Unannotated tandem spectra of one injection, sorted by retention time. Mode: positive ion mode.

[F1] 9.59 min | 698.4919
(184.071,3), (205.046,2), (216.914,2), (226.951,5), (369.344,4), (370.362,2), (560.499,20), (561.497,10), (562.517,100), (563.511,26), (564.523,9), (574.390,2), (645.284,2), (645.343,7), (645.380,11), (695.544,3)

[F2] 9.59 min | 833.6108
(158.914,2), (158.964,42), (184.076,3), (190.913,2), (216.920,2), (218.918,4), (226.951,100), (227.961,3), (294.939,5), (299.141,2), (354.893,3), (562.479,5), (562.522,9), (563.518,4), (831.614,3), (833.612,72)

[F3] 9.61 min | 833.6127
(135.004,5), (158.923,5), (158.964,42), (200.945,4), (206.823,3), (216.917,5), (218.921,5), (226.952,100), (227.954,3), (270.995,6), (284.264,3), (294.940,7), (421.159,3), (560.449,3), (560.502,5), (562.523,11), (563.528,8), (573.380,3), (574.499,4), (635.463,3), (831.659,5), (833.620,72)

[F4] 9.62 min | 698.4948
(119.087,3), (158.955,4), (176.070,3), (226.950,12), (263.081,4), (494.285,5), (560.493,21), (561.499,10), (562.398,5), (562.518,100), (563.349,4), (563.516,37), (564.420,3), (564.499,3), (564.530,7), (573.388,4), (574.513,7), (575.495,5), (645.335,7), (645.378,10), (646.367,5), (695.513,6)

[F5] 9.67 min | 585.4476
(158.973,3), (164.925,4), (176.052,4), (184.978,3), (226.954,4), (450.229,3), (511.361,7), (511.381,8), (512.368,6), (529.392,10), (530.365,4), (530.396,6), (539.426,4), (583.439,7), (585.445,100)

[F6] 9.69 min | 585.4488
(120.008,4), (158.961,7), (175.070,6), (226.951,6), (511.349,7), (529.340,5), (529.398,7), (530.362,4), (546.358,5), (583.416,10), (585.441,100)

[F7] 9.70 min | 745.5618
(142.936,3), (158.966,6), (200.953,18), (226.954,4), (251.092,3), (270.974,3), (336.918,6), (404.918,3), (547.254,3), (613.457,3), (684.560,3), (743.530,3), (743.584,7), (745.557,100)

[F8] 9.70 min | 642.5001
(135.003,7), (156.988,4), (158.965,6), (216.932,6), (275.090,6), (283.259,9), (311.253,5), (311.295,9), (312.267,4), (312.297,6), (435.356,4), (510.273,5), (543.429,4), (574.338,5), (574.516,100), (575.402,5), (575.519,40), (576.487,9), (576.526,8), (639.539,4), (639.616,5), (640.469,4)

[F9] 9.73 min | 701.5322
(95.083,3), (158.969,6), (178.014,2), (184.074,31), (185.081,3), (216.920,4), (222.881,3), (226.953,36), (227.953,3), (294.935,2), (362.930,2), (421.233,2), (431.140,2), (495.300,2), (562.438,2), (562.503,5), (563.518,3), (574.508,10), (575.531,3), (633.414,2), (699.576,7), (701.530,100)

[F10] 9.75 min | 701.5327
(125.004,4), (135.004,6), (158.915,3), (158.965,32), (184.074,56), (200.953,4), (216.925,5), (226.855,4), (226.952,65), (232.907,4), (263.078,4), (362.926,10), (486.358,3), (494.294,3), (560.499,3), (562.509,6), (563.535,3), (574.519,8), (698.612,3), (699.519,6), (699.559,13), (701.534,100)

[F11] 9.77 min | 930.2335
(132.989,5), (134.983,5), (158.963,13), (200.952,8), (216.924,19), (218.927,10), (223.070,6), (226.946,36), (270.978,8), (300.065,7), (355.050,7), (356.082,6), (362.935,7), (365.133,5), (373.100,9), (385.172,7), (420.892,7), (421.231,8), (725.555,12), (726.522,6), (726.569,16), (930.223,100)

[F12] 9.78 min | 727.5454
(135.002,5), (146.984,9), (200.948,7), (218.921,6), (226.948,6), (320.865,5), (453.266,4), (502.499,5), (521.240,4), (542.487,28), (543.502,10), (544.495,4), (560.504,4), (588.399,6), (589.414,7), (659.551,4), (666.488,15), (685.399,5), (686.388,7), (686.437,10), (725.565,8), (727.547,100)

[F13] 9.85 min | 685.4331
(683.518,1), (685.433,100)

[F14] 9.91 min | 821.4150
(157.081,3), (158.090,3), (158.962,7), (158.997,2), (216.921,7), (218.924,3), (226.953,13), (412.849,2), (421.234,5), (588.547,2), (615.485,4), (685.236,2), (685.432,100), (686.332,3), (686.433,37), (687.442,15), (726.471,3)

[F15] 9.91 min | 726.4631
(588.533,6), (589.535,3), (685.435,100), (686.439,46), (687.441,12)

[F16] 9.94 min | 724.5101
(588.534,25), (589.538,10), (590.538,3), (685.435,100), (686.320,3), (686.439,34), (687.446,5)

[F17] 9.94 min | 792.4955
(146.983,4), (158.967,100), (159.962,4), (216.925,5), (225.017,6), (226.952,90), (228.943,4), (336.930,4), (472.890,4), (521.258,5), (542.499,5), (543.480,4), (551.327,10), (588.534,38), (589.244,8), (589.477,9), (589.540,20), (590.535,5), (666.444,7), (666.484,10), (725.554,4), (789.607,4)

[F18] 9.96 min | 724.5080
(542.491,2), (588.437,3), (588.531,34), (589.534,15), (590.536,2), (685.258,3), (685.437,100), (686.442,32), (687.443,7)

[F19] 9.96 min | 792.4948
(125.087,4), (127.091,4), (128.116,4), (130.127,5), (130.156,6), (146.982,6), (149.134,4), (158.964,89), (184.073,9), (200.954,9), (216.927,8), (226.953,100), (260.930,5), (286.954,5), (542.497,9), (543.478,5), (588.527,31), (589.547,12), (666.497,7), (667.515,4), (725.553,8), (790.458,4)

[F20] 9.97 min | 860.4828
(135.004,3), (158.965,48), (159.003,3), (176.069,4), (198.125,9), (199.096,3), (199.132,3), (226.952,100), (227.954,4), (244.976,3), (270.984,3), (294.911,4), (294.937,4), (542.484,3), (543.499,3), (588.530,18), (589.532,5), (666.500,4), (725.542,3), (726.580,3), (858.406,3), (858.657,3)

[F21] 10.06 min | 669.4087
(147.115,9), (158.960,5), (175.145,4), (200.953,10), (215.190,5), (226.950,5), (233.077,100), (233.233,4), (234.086,6), (255.056,6), (270.976,10), (311.296,9), (369.354,8), (601.339,6), (601.420,47), (602.426,35), (602.503,5), (603.334,4), (603.429,6), (603.496,7), (667.506,6), (667.568,8)

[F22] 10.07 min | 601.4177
(95.090,4), (107.086,4), (109.097,2), (121.104,4), (135.003,7), (135.113,4), (139.139,2), (147.117,7), (149.133,3), (158.968,10), (161.129,5), (175.152,3), (200.958,4), (217.198,2), (226.942,3), (232.908,2), (232.977,2), (233.075,100), (234.079,10), (235.093,3), (369.338,5), (601.424,18)

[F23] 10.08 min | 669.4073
(134.993,6), (149.133,6), (158.959,8), (162.133,7), (200.948,10), (226.955,16), (233.075,100), (234.075,10), (235.083,9), (247.233,6), (255.063,7), (270.981,10), (311.292,15), (369.350,11), (600.530,6), (601.327,9), (601.411,42), (602.422,16), (603.432,6), (603.494,17), (666.585,16), (667.549,21)

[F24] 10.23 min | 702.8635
(135.006,3), (158.969,33), (161.024,3), (184.042,8), (184.073,60), (226.948,100), (227.957,7), (228.959,3), (293.936,3), (294.940,11), (296.901,3), (360.948,4), (362.915,10), (430.922,5), (634.559,4), (700.439,3), (700.589,3)

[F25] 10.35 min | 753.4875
(158.964,7), (174.956,4), (184.074,3), (198.957,3), (216.903,5), (216.927,3), (226.943,7), (247.095,3), (262.250,4), (344.861,3), (382.189,3), (490.855,3), (615.411,4), (615.448,3), (616.277,3), (617.425,10), (617.506,100), (618.337,4), (618.501,42), (619.497,10), (667.545,4), (753.490,4)

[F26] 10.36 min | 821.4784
(158.963,100), (160.013,5), (216.918,15), (218.076,5), (226.954,70), (243.946,5), (247.018,5), (280.982,5), (288.020,5), (308.006,6), (352.884,7), (362.915,5), (421.181,7), (421.233,29), (422.232,9), (495.299,5), (615.432,5), (617.517,23), (618.516,11), (686.586,5)

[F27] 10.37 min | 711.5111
(135.004,7), (158.964,5), (233.906,4), (245.947,5), (247.950,4), (327.225,11), (505.246,4), (510.284,4), (607.332,4), (643.363,5), (643.525,100), (644.529,45), (645.502,12), (646.488,4), (708.535,4)

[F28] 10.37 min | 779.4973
(146.963,4), (158.963,18), (200.951,8), (223.055,7), (226.948,13), (253.256,5), (336.923,6), (421.236,5), (643.512,100), (644.518,46), (645.372,5), (645.515,8), (779.486,5)

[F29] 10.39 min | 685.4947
(121.107,5), (167.056,7), (216.911,4), (239.065,4), (239.098,5), (285.009,7), (299.063,4), (301.209,4), (327.216,7), (355.072,4), (359.027,11), (616.419,4), (617.370,6), (617.437,18), (617.506,100), (618.437,12), (618.513,55), (619.492,7), (619.531,9), (682.578,5), (683.417,6), (683.575,10)

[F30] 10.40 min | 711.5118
(125.132,4), (167.013,4), (176.063,4), (226.953,10), (238.920,5), (255.010,4), (270.971,3), (327.227,8), (430.887,3), (579.219,3), (643.424,17), (643.527,100), (643.608,6), (644.380,5), (644.529,59), (645.446,4), (645.522,10)

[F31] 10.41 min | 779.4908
(158.966,11), (205.036,4), (226.937,6), (227.950,6), (260.050,4), (643.520,100), (644.367,7), (644.535,45), (645.537,9), (777.600,4)

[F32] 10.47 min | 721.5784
(109.099,6), (146.986,6), (158.968,7), (176.070,5), (195.094,6), (226.956,6), (244.996,7), (288.936,6), (308.161,5), (314.036,5), (335.214,13), (351.206,16), (352.217,11), (353.231,100), (354.235,37), (651.539,5), (652.543,5), (666.436,6), (666.489,8), (719.447,8), (719.551,20), (721.573,77)

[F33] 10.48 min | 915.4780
(158.966,38), (184.883,3), (200.953,6), (216.897,3), (216.920,13), (226.896,5), (226.952,100), (227.963,4), (228.954,3), (236.930,3), (270.983,3), (294.941,8), (575.707,10), (722.550,3), (722.589,4), (911.628,3)

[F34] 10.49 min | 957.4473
(158.902,4), (158.968,32), (216.925,3), (226.951,100), (227.958,5), (294.938,12), (352.888,5), (362.930,11), (396.881,3), (420.876,4), (536.952,3), (721.526,4), (722.491,4)

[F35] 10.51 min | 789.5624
(158.957,5), (184.073,12), (216.924,4), (226.955,13), (243.944,9), (351.192,4), (353.116,5), (353.228,58), (354.210,8), (354.235,7), (369.350,5), (666.432,4), (719.564,8), (720.566,8), (721.403,8), (721.570,100), (722.591,39), (723.494,5), (723.576,14), (724.544,4), (724.579,4), (787.575,4)

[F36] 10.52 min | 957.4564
(135.001,5), (158.960,32), (216.913,4), (226.949,100), (227.951,8), (294.940,15), (298.037,6), (353.220,8), (362.920,6), (450.971,4), (649.048,4), (822.529,5), (886.374,4)

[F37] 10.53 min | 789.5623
(184.072,7), (185.078,4), (216.928,4), (221.225,3), (226.954,14), (258.237,3), (270.995,3), (352.229,4), (352.924,4), (353.228,71), (354.224,13), (719.475,3), (719.516,4), (719.557,8), (720.591,4), (721.336,4), (721.451,8), (721.574,100), (722.387,7), (722.572,42), (723.592,13), (789.574,4)

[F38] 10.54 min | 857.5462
(158.964,9), (216.920,13), (226.952,16), (229.039,5), (243.951,7), (312.045,10), (353.154,8), (353.225,48), (354.228,11), (447.897,5), (521.044,5), (666.473,5), (695.509,5), (719.548,6), (721.442,9), (721.581,100), (722.474,7), (722.577,50), (723.588,12), (724.576,5), (854.626,8), (855.584,8)

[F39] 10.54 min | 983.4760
(135.008,3), (158.004,3), (158.937,6), (158.966,33), (200.952,3), (216.923,10), (226.857,4), (226.953,100), (227.955,9), (270.984,6), (281.001,5), (294.938,13), (353.210,4), (362.918,4), (430.919,5), (488.853,4), (642.563,3), (643.544,5), (721.516,3), (721.558,8), (722.535,6), (722.590,4)

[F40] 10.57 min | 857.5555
(134.021,5), (216.926,14), (226.953,24), (294.941,6), (314.995,9), (353.230,56), (353.281,6), (354.229,10), (380.954,7), (689.606,7), (719.530,9), (720.508,5), (721.361,7), (721.408,6), (721.580,100), (722.392,9), (722.454,5), (722.515,19), (722.583,60), (723.534,8), (723.575,17), (854.639,8)

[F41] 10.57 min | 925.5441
(135.006,9), (146.936,5), (158.964,67), (177.075,6), (216.925,5), (226.950,100), (244.980,7), (270.972,6), (353.246,6), (404.909,6), (420.885,5), (437.201,5), (447.895,5), (587.549,5), (721.417,5), (721.571,54), (722.556,20), (723.509,8), (723.562,5), (854.690,5), (857.212,5), (922.023,5)

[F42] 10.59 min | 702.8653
(127.077,3), (158.936,6), (158.964,37), (184.075,31), (185.080,5), (200.979,3), (226.900,7), (226.952,100), (294.939,6), (317.208,10), (318.199,4), (355.067,3), (362.934,6), (631.532,9), (643.534,3), (656.582,3), (699.433,7), (699.489,5), (699.594,3), (700.490,5), (700.542,11), (700.625,3)

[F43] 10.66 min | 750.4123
(135.002,4), (216.928,2), (226.952,5), (241.103,2), (270.978,8), (272.961,2), (616.442,3), (616.557,27), (617.530,3), (617.579,5), (693.346,5), (695.341,4), (709.228,6), (709.283,13), (709.377,100), (710.385,39), (711.177,3), (711.380,50), (712.268,4), (712.376,14), (713.400,2), (750.406,8)

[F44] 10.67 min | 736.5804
(158.967,3), (226.952,10), (668.593,100), (669.596,48), (670.495,2), (670.601,12)

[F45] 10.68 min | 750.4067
(135.004,4), (158.963,7), (218.907,2), (226.952,5), (270.974,7), (294.942,2), (616.562,12), (617.439,2), (617.483,3), (617.541,4), (617.593,2), (680.559,3), (693.346,8), (709.212,6), (709.376,100), (710.263,4), (710.369,41), (711.124,2), (711.254,3), (711.380,45), (712.377,17), (713.382,4)

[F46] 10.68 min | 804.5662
(158.965,3), (226.949,8), (270.979,4), (643.591,2), (668.345,2), (668.479,8), (668.592,100), (669.593,53), (670.546,10), (670.602,16)

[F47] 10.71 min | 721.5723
(112.120,3), (134.996,3), (149.132,3), (176.072,5), (226.941,4), (226.956,5), (243.915,3), (244.980,4), (335.216,3), (349.187,4), (351.207,5), (353.153,10), (353.228,100), (354.177,4), (354.209,9), (354.236,18), (369.356,3), (542.434,4), (542.484,4), (718.541,4), (719.557,6), (721.573,66)

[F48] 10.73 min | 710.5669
(158.966,6), (178.022,3), (200.950,4), (216.923,3), (226.956,9), (263.202,3), (347.150,3), (369.278,3), (642.581,100), (643.428,7), (643.575,49), (644.588,23), (710.574,5)

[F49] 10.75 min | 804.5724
(135.004,3), (156.991,2), (158.967,5), (200.909,2), (200.951,6), (218.925,2), (226.954,16), (227.904,3), (270.956,2), (270.978,4), (294.931,2), (326.998,2), (369.233,2), (394.360,2), (668.480,7), (668.589,100), (669.495,8), (669.602,48), (670.609,10), (671.619,4), (737.490,4)

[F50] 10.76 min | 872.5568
(158.963,86), (225.013,4), (226.951,100), (254.993,4), (256.971,4), (270.976,6), (294.942,7), (466.911,4), (668.473,4), (668.537,7), (668.589,28), (669.487,4), (669.550,5), (669.608,6), (868.673,16), (869.408,4), (869.675,15)

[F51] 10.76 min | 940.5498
(158.938,4), (158.965,39), (200.952,3), (226.866,2), (226.953,100), (227.945,3), (270.982,3), (294.931,7), (295.150,2), (336.924,4), (420.885,2), (430.898,3), (536.239,2), (668.595,21), (669.509,3), (669.587,9), (670.606,3), (868.644,3), (868.693,4), (869.648,4), (870.697,3)

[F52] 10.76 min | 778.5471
(135.000,9), (158.960,6), (200.957,6), (226.955,33), (333.203,5), (336.923,6), (337.073,6), (369.042,6), (642.513,31), (642.576,100), (643.508,11), (643.591,53), (644.569,14), (721.582,7), (759.645,6)

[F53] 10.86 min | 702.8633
(158.926,3), (158.964,28), (162.045,2), (184.079,16), (185.059,2), (226.951,100), (227.967,2), (294.908,4), (294.937,10), (317.206,4), (362.918,11), (430.913,4), (700.646,2)

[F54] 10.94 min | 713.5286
(134.016,2), (158.978,2), (226.955,5), (347.177,5), (577.454,2), (642.668,2), (643.532,2), (643.577,3), (644.585,3), (645.536,100), (646.548,49), (647.543,10), (710.603,3), (711.426,3), (713.519,3)

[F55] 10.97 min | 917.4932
(117.101,3), (135.001,3), (158.964,32), (216.874,3), (226.951,100), (227.958,4), (239.175,2), (294.934,10), (362.927,2), (384.278,3), (645.513,2), (850.512,3), (850.603,4), (850.672,14), (851.713,5), (852.681,3), (915.761,3)

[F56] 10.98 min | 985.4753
(158.966,30), (160.021,2), (226.921,14), (226.952,100), (227.955,4), (294.935,6), (362.897,2), (362.920,2), (645.527,5), (646.543,3), (692.961,2), (850.550,2), (850.606,2), (850.677,12), (851.685,3), (852.680,5)

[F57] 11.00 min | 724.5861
(226.938,8), (353.164,6), (353.227,20), (354.240,8), (453.257,10), (521.216,11), (542.460,8), (542.496,13), (543.503,14), (654.543,10), (656.493,12), (656.583,100), (657.584,44), (658.589,21), (660.599,6), (666.455,9), (685.297,8), (685.441,16), (686.411,8), (721.520,11), (721.578,24), (722.583,14)

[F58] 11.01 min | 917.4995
(132.987,2), (135.008,4), (158.967,30), (216.887,2), (226.867,2), (226.951,100), (227.957,4), (240.053,2), (273.948,2), (294.927,6), (421.249,3), (721.552,3), (782.483,2), (783.552,3), (850.591,5), (850.683,19), (851.695,10), (913.702,2)

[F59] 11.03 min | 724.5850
(158.968,8), (176.988,5), (226.953,11), (353.235,43), (354.238,10), (521.242,8), (542.498,8), (654.529,5), (656.408,5), (656.470,6), (656.595,100), (657.529,12), (657.600,43), (658.585,5), (666.477,7), (667.509,4), (685.351,4), (685.442,20), (686.447,11), (721.577,16), (722.587,12), (724.588,5)

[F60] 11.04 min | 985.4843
(158.966,37), (200.956,9), (216.924,5), (226.954,100), (227.946,4), (257.004,3), (270.922,3), (284.910,3), (294.936,15), (300.853,3), (362.918,4), (373.227,4), (421.218,3), (430.928,4), (442.823,3), (645.533,4), (712.972,3), (850.681,15), (851.679,14), (852.682,8)

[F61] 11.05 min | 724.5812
(134.999,4), (158.967,11), (226.940,7), (226.957,7), (353.223,47), (354.231,8), (521.242,8), (542.490,12), (543.504,8), (656.466,7), (656.591,100), (657.590,27), (658.549,8), (658.600,13), (659.618,5), (666.489,12), (667.496,8), (685.432,16), (721.404,6), (721.473,5), (721.560,30), (722.578,25)

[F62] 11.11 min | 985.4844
(158.967,27), (162.050,3), (226.951,100), (227.956,4), (270.970,3), (294.831,4), (294.941,12), (362.884,3), (362.938,3), (430.929,3), (443.924,3), (645.485,3), (645.540,3), (646.533,3), (850.536,3), (850.650,13), (851.667,5), (851.713,6), (852.700,4), (983.758,5)

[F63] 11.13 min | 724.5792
(135.010,7), (146.983,8), (353.220,34), (354.214,6), (354.241,7), (521.254,7), (542.488,15), (589.218,7), (656.503,17), (656.593,100), (657.470,8), (657.557,28), (657.594,49), (666.473,17), (685.436,21), (686.328,9), (686.405,6), (686.449,10), (721.509,11), (721.582,16), (722.509,14), (722.579,32)

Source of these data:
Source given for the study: animalia
MS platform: maXis
Preparation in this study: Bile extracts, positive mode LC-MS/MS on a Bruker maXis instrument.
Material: bile
Method: positive mode LC-MS/MS, maXis
Data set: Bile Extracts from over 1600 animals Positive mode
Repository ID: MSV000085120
